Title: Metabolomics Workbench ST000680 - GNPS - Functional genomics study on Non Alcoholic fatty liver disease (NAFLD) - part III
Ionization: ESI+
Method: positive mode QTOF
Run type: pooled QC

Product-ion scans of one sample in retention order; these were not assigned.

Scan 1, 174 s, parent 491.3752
59.065 = 86 | 89.058 = 229 | 101.103 = 81 | 133.080 = 117 | 221.140 = 105 |
321.191 = 54 | 321.211 = 36 | 353.213 = 285 | 362.211 = 154 | 370.744 = 78 |
418.242 = 290 | 474.316 = 176 | 474.325 = 220 | 482.863 = 845 | 491.381 = 1000

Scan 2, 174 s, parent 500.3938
89.059 = 53 | 107.024 = 29 | 133.084 = 73 | 151.053 = 104 | 177.109 = 56 |
229.143 = 85 | 301.124 = 73 | 301.144 = 468 | 440.288 = 88 | 447.395 = 30 |
483.384 = 93 | 500.398 = 1000

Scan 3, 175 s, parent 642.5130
59.063 = 9 | 89.059 = 16 | 102.126 = 24 | 111.095 = 19 | 119.091 = 12 |
133.083 = 17 | 177.107 = 9 | 219.171 = 13 | 285.180 = 15 | 286.169 = 18 |
364.331 = 17 | 415.250 = 59 | 440.245 = 9 | 522.374 = 15 | 522.398 = 20 |
580.231 = 10 | 582.275 = 17 | 582.296 = 26 | 625.454 = 11 | 625.490 = 180 |
640.478 = 11 | 642.512 = 1000

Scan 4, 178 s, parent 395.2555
199.149 = 55 | 225.127 = 59 | 261.048 = 16 | 321.206 = 18 | 321.228 = 105 |
395.261 = 1000

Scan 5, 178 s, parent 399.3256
59.062 = 35 | 112.050 = 10 | 119.092 = 21 | 133.098 = 17 | 159.085 = 19 |
159.128 = 19 | 175.016 = 64 | 180.976 = 26 | 199.073 = 14 | 201.129 = 52 |
215.141 = 14 | 217.161 = 22 | 227.150 = 15 | 250.091 = 12 | 269.196 = 16 |
299.164 = 38 | 317.108 = 13 | 317.129 = 61 | 338.969 = 178 | 364.329 = 19 |
381.318 = 166 | 399.331 = 1000

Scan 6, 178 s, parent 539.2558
107.052 = 19 | 131.079 = 16 | 131.090 = 44 | 133.065 = 21 | 141.073 = 33 |
159.080 = 233 | 175.007 = 36 | 175.020 = 51 | 231.084 = 76 | 253.122 = 15 |
299.082 = 16 | 355.066 = 26 | 357.062 = 17 | 373.100 = 53 | 477.243 = 20 |
479.262 = 20 | 483.200 = 111 | 522.247 = 42 | 522.439 = 31 | 539.261 = 1000

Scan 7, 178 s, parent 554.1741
207.032 = 96 | 223.063 = 216 | 266.999 = 157 | 281.051 = 195 | 297.084 = 60 |
355.070 = 705 | 369.930 = 31 | 371.101 = 1000 | 445.118 = 35 | 519.140 = 60 |
537.152 = 119 | 537.437 = 34 | 554.180 = 319

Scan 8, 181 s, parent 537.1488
207.035 = 45 | 223.061 = 207 | 266.997 = 125 | 267.017 = 51 | 269.136 = 80 |
281.048 = 198 | 281.063 = 52 | 282.054 = 52 | 355.073 = 1000 | 371.101 = 965 |
403.220 = 230 | 474.904 = 91 | 477.241 = 205 | 503.114 = 117 | 519.130 = 119 |
537.145 = 88

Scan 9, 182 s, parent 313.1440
65.042 = 37 | 91.055 = 825 | 149.021 = 1000 | 205.085 = 403 | 295.263 = 42 |
313.140 = 738

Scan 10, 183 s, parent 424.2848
96.991 = 25 | 133.087 = 9 | 236.138 = 16 | 237.147 = 271 | 239.148 = 24 |
266.149 = 92 | 282.142 = 17 | 282.167 = 14 | 323.225 = 43 | 378.276 = 16 |
389.325 = 20 | 407.328 = 60 | 407.345 = 21 | 422.267 = 106 | 424.282 = 1000

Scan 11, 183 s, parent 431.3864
81.066 = 11 | 163.147 = 40 | 165.124 = 8 | 173.132 = 41 | 191.139 = 13 |
193.153 = 9 | 228.194 = 62 | 244.186 = 266 | 386.325 = 12 | 386.344 = 12 |
413.353 = 38 | 431.388 = 1000

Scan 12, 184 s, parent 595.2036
59.062 = 188 | 59.073 = 41 | 164.924 = 68 | 317.107 = 110 | 317.126 = 284 |
535.142 = 164 | 535.206 = 123 | 554.267 = 83 | 595.207 = 1000

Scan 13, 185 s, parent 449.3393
59.062 = 413 | 171.146 = 25 | 367.278 = 95 | 389.249 = 50 | 414.347 = 14 |
449.338 = 1000

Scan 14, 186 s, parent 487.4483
59.062 = 262 | 88.114 = 130 | 97.076 = 78 | 101.105 = 166 | 102.126 = 802 |
119.078 = 144 | 142.941 = 190 | 175.039 = 87 | 185.126 = 108 | 209.078 = 210 |
209.203 = 115 | 301.149 = 172 | 329.239 = 144 | 367.277 = 114 | 367.285 = 190 |
425.214 = 123 | 427.293 = 779 | 446.233 = 126 | 446.250 = 181 | 452.347 = 169 |
470.360 = 301 | 487.449 = 1000

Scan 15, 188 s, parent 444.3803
59.062 = 314 | 139.113 = 18 | 309.216 = 89 | 310.216 = 355 | 315.256 = 27 |
324.235 = 113 | 370.168 = 14 | 383.243 = 33 | 384.241 = 31 | 384.255 = 61 |
409.374 = 11 | 427.295 = 26 | 427.329 = 19 | 427.351 = 33 | 427.401 = 15 |
444.377 = 1000

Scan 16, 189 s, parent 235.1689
57.073 = 39 | 179.106 = 147 | 218.111 = 20 | 235.166 = 1000

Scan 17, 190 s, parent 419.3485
59.064 = 57 | 71.088 = 124 | 127.147 = 56 | 149.026 = 540 | 159.113 = 250 |
293.174 = 170 | 309.213 = 908 | 345.142 = 184 | 365.310 = 189 | 383.248 = 194 |
401.332 = 535 | 419.354 = 1000

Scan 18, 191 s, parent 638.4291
59.063 = 106 | 337.018 = 11 | 339.294 = 30 | 360.185 = 7 | 393.100 = 9 |
394.107 = 15 | 465.003 = 10 | 525.193 = 17 | 526.186 = 35 | 582.257 = 95 |
603.329 = 9 | 603.538 = 21 | 621.357 = 39 | 638.424 = 1000

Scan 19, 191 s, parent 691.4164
301.134 = 123 | 301.148 = 114 | 346.222 = 37 | 407.237 = 32 | 413.266 = 905 |
609.498 = 29 | 630.494 = 49 | 631.345 = 64 | 631.483 = 218 | 631.505 = 77 |
691.411 = 1000

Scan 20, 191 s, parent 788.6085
184.072 = 449 | 309.216 = 221 | 310.210 = 191 | 384.250 = 94 | 443.263 = 902 |
444.276 = 1000 | 504.207 = 224 | 629.465 = 90 | 654.509 = 179 | 668.503 = 129 |
668.525 = 103 | 668.554 = 186 | 727.527 = 113 | 728.455 = 215 | 728.504 = 108 |
728.547 = 748 | 728.602 = 113 | 729.514 = 97 | 752.489 = 180 | 770.502 = 127 |
770.531 = 329 | 771.557 = 138

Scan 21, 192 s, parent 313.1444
85.103 = 44 | 91.056 = 754 | 149.022 = 1000 | 205.087 = 397 | 245.229 = 75 |
263.240 = 60 | 281.239 = 36 | 313.145 = 529

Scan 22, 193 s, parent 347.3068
57.079 = 73 | 252.992 = 51 | 254.249 = 206 | 255.258 = 542 | 269.969 = 212 |
287.101 = 219 | 327.295 = 350 | 329.298 = 1000 | 329.319 = 703 | 329.999 = 176

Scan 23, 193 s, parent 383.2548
301.140 = 75 | 323.225 = 1000 | 383.253 = 917

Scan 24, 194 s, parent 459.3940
59.062 = 142 | 59.072 = 20 | 98.106 = 9 | 301.137 = 114 | 301.160 = 15 |
316.196 = 63 | 325.198 = 32 | 328.277 = 119 | 353.332 = 99 | 399.320 = 158 |
403.209 = 53 | 424.357 = 127 | 424.377 = 136 | 441.318 = 18 | 442.391 = 37 |
459.394 = 1000

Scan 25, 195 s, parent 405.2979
237.234 = 11 | 323.224 = 373 | 341.237 = 12 | 345.214 = 29 | 364.255 = 44 |
405.294 = 1000

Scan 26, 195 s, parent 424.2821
237.148 = 139 | 266.151 = 35 | 323.226 = 1000 | 341.232 = 33 | 364.253 = 45 |
383.252 = 135 | 424.282 = 304

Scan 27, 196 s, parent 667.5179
309.207 = 159 | 323.225 = 358 | 324.238 = 12 | 383.244 = 38 | 607.398 = 14 |
607.496 = 351 | 665.384 = 14 | 667.518 = 1000

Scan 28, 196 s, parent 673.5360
329.243 = 1000 | 367.279 = 170 | 389.263 = 74 | 400.246 = 37 | 613.501 = 319 |
631.499 = 35 | 673.534 = 891

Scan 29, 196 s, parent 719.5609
184.072 = 204 | 328.193 = 69 | 329.239 = 51 | 329.262 = 52 | 375.291 = 74 |
377.136 = 74 | 413.264 = 983 | 659.285 = 1000 | 659.525 = 74 | 677.288 = 75 |
684.446 = 100 | 719.561 = 980

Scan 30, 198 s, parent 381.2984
59.062 = 88 | 83.059 = 63 | 102.090 = 47 | 102.129 = 1000 | 103.131 = 414 |
149.025 = 84 | 195.116 = 354 | 197.139 = 32 | 209.127 = 166 | 209.141 = 283 |
227.140 = 624 | 255.174 = 110 | 279.207 = 154 | 299.239 = 40 | 321.203 = 124 |
363.288 = 66 | 363.302 = 285 | 363.317 = 132

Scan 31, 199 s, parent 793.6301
136.044 = 57 | 221.173 = 131 | 250.176 = 133 | 266.172 = 45 | 362.303 = 46 |
391.288 = 58 | 408.299 = 1000 | 730.453 = 49 | 793.620 = 448

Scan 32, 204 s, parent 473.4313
59.062 = 959 | 88.112 = 409 | 102.125 = 100 | 301.147 = 172 | 338.181 = 342 |
413.270 = 1000 | 414.274 = 958 | 415.262 = 253 | 473.436 = 162

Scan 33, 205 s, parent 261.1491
98.975 = 869 | 99.978 = 264 | 158.998 = 1000 | 160.000 = 335 | 160.037 = 544 |
160.050 = 167 | 177.010 = 88 | 201.054 = 375

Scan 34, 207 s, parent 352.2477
59.063 = 36 | 74.098 = 1000 | 101.059 = 31 | 127.078 = 35 | 279.094 = 78 |
317.257 = 161 | 334.312 = 52 | 335.224 = 71 | 335.296 = 388 | 352.250 = 528

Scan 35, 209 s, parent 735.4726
163.110 = 51 | 184.070 = 10 | 219.173 = 135 | 282.101 = 15 | 388.148 = 62 |
388.170 = 17 | 400.156 = 11 | 413.263 = 11 | 444.215 = 66 | 494.190 = 79 |
494.214 = 12 | 550.255 = 131 | 606.322 = 337 | 662.361 = 15 | 662.385 = 41 |
673.161 = 18 | 718.467 = 16 | 735.471 = 1000

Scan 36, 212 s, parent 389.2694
57.072 = 45 | 69.072 = 65 | 71.086 = 51 | 111.044 = 55 | 111.093 = 47 |
111.118 = 96 | 113.133 = 48 | 129.054 = 142 | 130.057 = 139 | 148.069 = 40 |
149.023 = 1000 | 167.034 = 148 | 241.181 = 54 | 242.179 = 43 | 242.192 = 54 |
259.133 = 64 | 261.149 = 89 | 277.149 = 92 | 279.155 = 164 | 329.239 = 54 |
372.318 = 524 | 389.270 = 443

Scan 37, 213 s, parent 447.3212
59.064 = 299 | 95.087 = 20 | 111.093 = 22 | 149.025 = 31 | 326.962 = 50 |
341.015 = 76 | 342.975 = 13 | 386.972 = 41 | 387.016 = 41 | 406.326 = 111 |
412.312 = 93 | 429.094 = 62 | 447.322 = 1000

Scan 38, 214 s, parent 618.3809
88.113 = 165 | 441.315 = 24 | 473.351 = 8 | 517.297 = 68 | 517.327 = 197 |
558.299 = 18 | 558.337 = 59 | 577.297 = 18 | 577.356 = 9 | 601.394 = 18 |
618.379 = 1000

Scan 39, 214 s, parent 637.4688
133.084 = 54 | 337.027 = 59 | 385.356 = 38 | 393.079 = 47 | 413.268 = 49 |
449.157 = 97 | 515.272 = 88 | 517.318 = 385 | 525.161 = 36 | 525.185 = 87 |
533.283 = 64 | 577.270 = 118 | 577.329 = 38 | 577.343 = 120 | 581.247 = 853 |
628.953 = 93 | 637.470 = 1000

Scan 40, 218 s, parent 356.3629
59.062 = 832 | 102.124 = 83 | 161.089 = 401 | 161.106 = 140 | 177.095 = 110 |
249.173 = 87 | 249.189 = 260 | 256.960 = 176 | 308.335 = 145 | 321.297 = 49 |
338.347 = 1000 | 339.179 = 101 | 339.323 = 304

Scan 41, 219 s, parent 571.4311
59.063 = 17 | 89.060 = 25 | 89.065 = 12 | 133.085 = 83 | 177.110 = 67 |
221.138 = 29 | 293.143 = 30 | 293.215 = 15 | 385.381 = 35 | 413.265 = 154 |
413.280 = 65 | 436.775 = 28 | 554.419 = 31 | 562.917 = 306 | 562.956 = 31 |
571.431 = 1000

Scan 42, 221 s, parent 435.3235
59.062 = 170 | 88.113 = 31 | 128.952 = 13 | 222.162 = 26 | 306.106 = 61 |
306.129 = 30 | 306.148 = 41 | 330.847 = 11 | 352.194 = 18 | 362.182 = 195 |
366.315 = 22 | 366.328 = 132 | 375.175 = 34 | 375.260 = 98 | 384.345 = 11 |
394.287 = 12 | 394.325 = 46 | 400.327 = 47 | 400.346 = 78 | 418.239 = 59 |
418.263 = 59 | 435.329 = 1000

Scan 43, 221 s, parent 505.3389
59.062 = 118 | 89.058 = 32 | 115.082 = 19 | 133.085 = 55 | 155.100 = 17 |
177.109 = 50 | 243.155 = 16 | 309.193 = 42 | 341.350 = 12 | 362.229 = 23 |
370.739 = 19 | 392.302 = 43 | 437.330 = 17 | 445.371 = 17 | 476.321 = 17 |
487.424 = 35 | 488.359 = 26 | 496.876 = 372 | 503.314 = 18 | 503.730 = 22 |
503.743 = 22 | 505.346 = 1000

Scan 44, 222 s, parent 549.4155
89.061 = 23 | 119.085 = 17 | 133.086 = 37 | 177.111 = 36 | 177.121 = 9 |
204.979 = 9 | 221.145 = 9 | 265.162 = 15 | 317.109 = 55 | 341.348 = 34 |
385.380 = 15 | 397.267 = 15 | 406.249 = 10 | 414.757 = 14 | 489.254 = 153 |
490.259 = 21 | 513.167 = 10 | 520.342 = 12 | 532.284 = 97 | 532.388 = 12 |
540.905 = 280 | 549.417 = 1000

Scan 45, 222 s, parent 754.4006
59.065 = 8 | 101.109 = 38 | 102.090 = 30 | 102.128 = 140 | 184.071 = 9 |
312.191 = 15 | 353.945 = 8 | 363.232 = 12 | 364.240 = 8 | 414.274 = 9 |
541.148 = 50 | 595.458 = 16 | 597.205 = 52 | 653.284 = 128 | 653.308 = 5 |
694.169 = 17 | 754.400 = 1000

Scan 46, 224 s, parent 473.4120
59.062 = 505 | 88.113 = 51 | 195.072 = 31 | 293.287 = 37 | 323.303 = 79 |
413.264 = 854 | 414.037 = 27 | 414.273 = 133 | 415.267 = 45 | 438.360 = 37 |
438.385 = 61 | 455.178 = 28 | 473.411 = 1000

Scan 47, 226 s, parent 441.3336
59.065 = 150 | 88.111 = 91 | 95.084 = 95 | 121.098 = 107 | 203.175 = 69 |
380.958 = 570 | 383.306 = 571 | 423.319 = 600 | 424.269 = 100 | 424.394 = 100 |
441.339 = 1000

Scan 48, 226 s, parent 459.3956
59.062 = 339 | 69.045 = 18 | 88.116 = 11 | 109.100 = 21 | 163.105 = 20 |
173.130 = 16 | 301.143 = 162 | 399.299 = 24 | 401.330 = 24 | 424.366 = 118 |
424.397 = 24 | 442.353 = 17 | 442.381 = 41 | 459.396 = 1000

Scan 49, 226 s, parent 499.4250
59.061 = 154 | 439.277 = 168 | 471.416 = 131 | 481.456 = 132 | 499.426 = 1000

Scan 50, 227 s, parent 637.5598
59.062 = 95 | 226.182 = 37 | 244.185 = 37 | 244.193 = 6 | 336.323 = 64 |
337.010 = 37 | 337.032 = 7 | 359.311 = 15 | 393.088 = 57 | 525.176 = 154 |
579.528 = 39 | 581.220 = 39 | 581.247 = 188 | 635.509 = 21 | 637.564 = 1000

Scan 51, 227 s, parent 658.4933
59.062 = 10 | 133.059 = 12 | 177.090 = 191 | 459.254 = 112 | 641.486 = 43 |
658.488 = 1000

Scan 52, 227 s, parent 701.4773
301.141 = 1000 | 310.305 = 398 | 311.321 = 48 | 560.424 = 78 | 639.213 = 83 |
641.307 = 56 | 657.301 = 225 | 660.269 = 282 | 684.506 = 58

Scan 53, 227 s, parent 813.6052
413.264 = 1000 | 813.597 = 363

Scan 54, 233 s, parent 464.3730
74.097 = 528 | 341.021 = 35 | 343.011 = 35 | 404.209 = 51 | 417.324 = 19 |
423.318 = 505 | 423.346 = 90 | 429.091 = 105 | 431.095 = 53 | 447.109 = 20 |
447.308 = 40 | 464.378 = 1000

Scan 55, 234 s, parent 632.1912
224.066 = 51 | 225.058 = 93 | 268.998 = 56 | 282.047 = 46 | 283.052 = 66 |
344.015 = 49 | 355.068 = 53 | 356.069 = 64 | 357.067 = 326 | 358.069 = 181 |
359.066 = 247 | 371.097 = 64 | 372.104 = 106 | 373.099 = 445 | 374.096 = 173 |
375.099 = 298 | 432.093 = 56 | 447.110 = 76 | 448.125 = 55 | 449.118 = 113 |
597.155 = 105 | 632.194 = 1000

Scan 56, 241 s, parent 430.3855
129.053 = 12 | 156.138 = 27 | 174.150 = 70 | 239.232 = 19 | 297.277 = 240 |
395.337 = 17 | 412.364 = 48 | 413.363 = 66 | 430.390 = 1000

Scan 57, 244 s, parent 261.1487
98.977 = 978 | 99.974 = 61 | 140.000 = 145 | 141.007 = 36 | 149.025 = 1000 |
158.992 = 336 | 159.033 = 233 | 160.006 = 39 | 160.031 = 117 | 160.049 = 117 |
171.090 = 121 | 201.065 = 87 | 219.065 = 91 | 220.050 = 91 | 261.145 = 199

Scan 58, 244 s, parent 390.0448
113.129 = 58 | 113.136 = 40 | 121.027 = 55 | 148.066 = 31 | 149.023 = 1000 |
167.030 = 477 | 261.151 = 41 | 279.159 = 899 | 311.296 = 89 | 355.246 = 79 |
355.267 = 47 | 355.287 = 118 | 372.330 = 49 | 373.322 = 275 | 373.338 = 49

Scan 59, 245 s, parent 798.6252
113.133 = 34 | 149.023 = 208 | 167.034 = 90 | 261.148 = 62 | 279.159 = 142 |
391.284 = 1000 | 408.312 = 56

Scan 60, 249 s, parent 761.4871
179.106 = 24 | 184.073 = 18 | 219.174 = 549 | 688.398 = 30 | 744.464 = 80 |
761.485 = 1000

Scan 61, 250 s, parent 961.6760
413.269 = 1000 | 571.401 = 154 | 961.677 = 849

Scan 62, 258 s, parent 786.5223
59.061 = 14 | 184.072 = 116 | 332.165 = 13 | 332.189 = 5 | 350.173 = 24 |
386.271 = 11 | 394.304 = 20 | 396.215 = 6 | 396.338 = 11 | 412.312 = 9 |
449.179 = 6 | 449.340 = 12 | 550.361 = 10 | 568.334 = 15 | 568.352 = 7 |
627.495 = 47 | 715.493 = 8 | 727.432 = 15 | 768.531 = 41 | 768.593 = 8 |
786.523 = 1000

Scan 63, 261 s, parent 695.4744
163.111 = 13 | 219.174 = 447 | 566.322 = 19 | 580.539 = 220 | 622.386 = 21 |
695.478 = 1000
